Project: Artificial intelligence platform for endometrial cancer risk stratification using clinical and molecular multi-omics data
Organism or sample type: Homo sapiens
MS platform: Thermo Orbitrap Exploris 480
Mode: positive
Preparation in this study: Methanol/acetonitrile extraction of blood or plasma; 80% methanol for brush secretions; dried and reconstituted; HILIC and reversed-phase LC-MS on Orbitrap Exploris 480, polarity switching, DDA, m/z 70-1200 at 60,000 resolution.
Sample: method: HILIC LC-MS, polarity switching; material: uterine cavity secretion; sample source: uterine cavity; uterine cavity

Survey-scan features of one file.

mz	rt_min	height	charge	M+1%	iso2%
715.520	0.73	2.6e8	-	-	-
753.476	0.73	1.1e8	1	30	-
738.506	0.73	5.1e7	-	-	-
661.493	0.73	1.3e7	-	-	-
746.562	0.73	1.2e7	-	-	-
776.572	0.74	3.7e9	1	42	11
797.502	0.74	4.4e7	-	-	-
807.614	0.74	2.8e7	-	-	-
820.598	0.76	2.2e9	1	44	12
864.625	0.76	1.0e9	1	47	14
848.630	0.76	4.7e8	-	-	-
441.330	0.76	4.6e8	2	49	-
892.656	0.76	2.7e8	1	47	14
477.359	0.76	1.8e8	2	53	-
455.346	0.76	1.5e8	2	51	-
358.201	0.76	1.2e8	1	21	-
446.832	0.76	8.5e7	2	47	-
91.178	0.76	7.6e7	-	-	-
803.572	0.76	7.6e7	-	-	-
419.316	0.76	4.7e7	2	44	-
91.290	0.76	3.5e7	-	-	-
825.554	0.76	3.3e7	1	52	-
841.528	0.76	2.7e7	1	49	-
547.332	0.76	2.6e7	1	28	-
340.209	0.76	1.8e7	-	-	-
411.305	0.76	1.8e7	-	-	-
507.369	0.77	9.3e8	2	54	-
485.356	0.77	8.9e8	2	54	-
529.382	0.77	8.1e8	2	50	-
463.343	0.77	7.5e8	-	-	-
908.651	0.77	4.6e8	-	-	-
454.829	0.77	3.2e8	2	41	-
952.677	0.77	2.8e8	1	50	15
476.842	0.77	2.7e8	-	-	-
432.816	0.77	2.5e8	2	40	-
543.399	0.77	2.4e8	2	60	-
521.387	0.77	2.3e8	2	58	-
499.373	0.77	2.1e8	2	52	-
565.412	0.77	1.9e8	2	68	-
498.856	0.77	1.7e8	-	-	-
520.869	0.77	1.5e8	-	-	-
996.704	0.77	1.2e8	1	51	17
936.683	0.77	1.0e8	-	-	-
468.846	0.77	6.7e7	-	-	-
652.411	0.77	6.5e7	1	32	-
608.385	0.77	6.0e7	1	25	-
490.859	0.77	5.9e7	1	23	-
696.437	0.77	5.7e7	1	29	-
512.872	0.77	5.3e7	-	-	-
534.884	0.77	4.4e7	-	-	-
564.359	0.77	4.2e7	-	-	-
740.464	0.77	4.1e7	-	-	-
981.712	0.77	3.3e7	1	38	-
591.358	0.77	3.2e7	-	-	-
465.821	0.77	2.8e7	2	54	-
869.582	0.77	2.6e7	-	-	-
509.847	0.77	2.5e7	-	-	-
635.385	0.77	2.3e7	-	-	-
1024.735	0.77	2.2e7	1	70	-
424.303	0.77	2.0e7	-	-	-
446.316	0.77	1.9e7	-	-	-
679.410	0.77	1.8e7	-	-	-
473.807	0.77	1.7e7	2	29	-
913.605	0.77	1.7e7	-	-	-
495.820	0.77	1.6e7	-	-	-
929.580	0.77	1.5e7	1	38	-
468.330	0.77	1.5e7	-	-	-
392.749	0.77	1.4e7	-	-	-
488.336	0.77	1.3e7	-	-	-
1068.761	0.77	1.1e7	1	44	-
105.854	0.77	9.5e6	-	-	-
957.628	0.77	8.8e6	-	-	-
406.248	0.77	8.8e6	-	-	-
451.794	0.77	7.3e6	-	-	-
457.307	0.77	5.8e6	-	-	-
573.408	0.78	5.9e8	2	62	-
595.421	0.78	3.0e8	2	72	-
617.434	0.78	2.0e8	2	62	-
274.274	0.78	1.6e8	1	16	-
639.448	0.78	1.2e8	2	80	-
609.437	0.78	1.1e8	2	71	-
661.461	0.78	9.2e7	2	58	-
631.450	0.78	7.2e7	2	63	-
564.895	0.78	6.7e7	-	-	-
683.474	0.78	6.3e7	2	74	-
184.073	0.78	5.9e7	-	-	-
1040.730	0.78	5.7e7	-	-	-
302.306	0.78	4.6e7	-	-	-
705.486	0.78	4.2e7	2	93	-
653.463	0.78	4.0e7	2	74	-
588.428	0.78	3.3e7	-	-	-
586.908	0.78	3.1e7	-	-	-
675.477	0.78	2.5e7	2	88	-
575.887	0.78	2.3e7	-	-	-
608.921	0.78	2.0e7	-	-	-
554.374	0.78	1.4e7	-	-	-
697.489	0.78	1.3e7	-	-	-
973.607	0.78	8.0e6	1	58	-
886.558	0.78	6.2e6	-	-	-
833.587	0.78	5.3e6	-	-	-
